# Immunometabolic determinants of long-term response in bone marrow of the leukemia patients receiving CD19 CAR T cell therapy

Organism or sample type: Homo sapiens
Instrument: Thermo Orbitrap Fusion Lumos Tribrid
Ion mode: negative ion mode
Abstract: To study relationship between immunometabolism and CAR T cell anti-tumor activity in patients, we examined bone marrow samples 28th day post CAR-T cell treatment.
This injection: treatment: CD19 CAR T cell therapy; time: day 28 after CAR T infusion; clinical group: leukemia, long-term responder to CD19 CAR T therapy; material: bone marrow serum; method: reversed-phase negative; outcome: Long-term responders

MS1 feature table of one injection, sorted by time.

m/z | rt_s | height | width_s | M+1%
1120.7850 | 59 | 4.0e5 | 4 | -
1352.7345 | 59 | 3.6e5 | 2 | -
562.8982 | 59 | 3.6e5 | 7 | -
1143.7799 | 59 | 3.4e5 | 2 | -
1156.1285 | 59 | 3.1e5 | 2 | -
638.8662 | 59 | 2.6e5 | 4 | -
128.9595 | 59 | 2.3e5 | 4 | -
620.8467 | 60 | 1.2e6 | 5 | -
264.9343 | 60 | 9.2e5 | 4 | -
470.8971 | 60 | 6.5e5 | 4 | -
154.0623 | 62 | 1.2e6 | 3 | -
173.1045 | 62 | 6.3e5 | 2 | -
670.6862 | 62 | 1.4e6 | 2 | -
128.0354 | 63 | 7.4e5 | 2 | -
250.9942 | 63 | 1.4e6 | 4 | 9
225.9866 | 63 | 1.2e6 | 2 | -
204.0045 | 63 | 1.0e6 | 2 | -
137.8920 | 63 | 4.5e5 | 5 | -
401.8598 | 63 | 3.7e5 | 2 | -
285.9423 | 63 | 3.7e5 | 2 | -
206.0016 | 63 | 3.3e5 | 2 | -
459.8187 | 63 | 2.9e5 | 2 | -
484.8259 | 63 | 2.1e5 | 2 | -
174.0886 | 64 | 8.0e5 | 2 | -
131.0828 | 64 | 7.2e5 | 3 | -
283.9452 | 64 | 6.4e5 | 2 | -
272.9916 | 64 | 5.9e5 | 3 | -
108.9021 | 64 | 5.5e5 | 4 | -
308.9530 | 64 | 5.0e5 | 4 | -
286.0604 | 64 | 4.5e5 | 2 | -
307.9154 | 64 | 4.2e5 | 3 | -
227.9837 | 64 | 4.0e5 | 2 | -
276.9602 | 64 | 3.6e5 | 4 | -
168.0280 | 64 | 3.6e5 | 2 | -
344.0192 | 64 | 3.2e5 | 2 | -
274.9886 | 64 | 2.9e5 | 4 | -
426.8675 | 64 | 2.7e5 | 3 | -
310.9501 | 64 | 2.7e5 | 3 | -
686.8872 | 64 | 2.5e5 | 3 | -
334.9445 | 64 | 2.4e5 | 3 | -
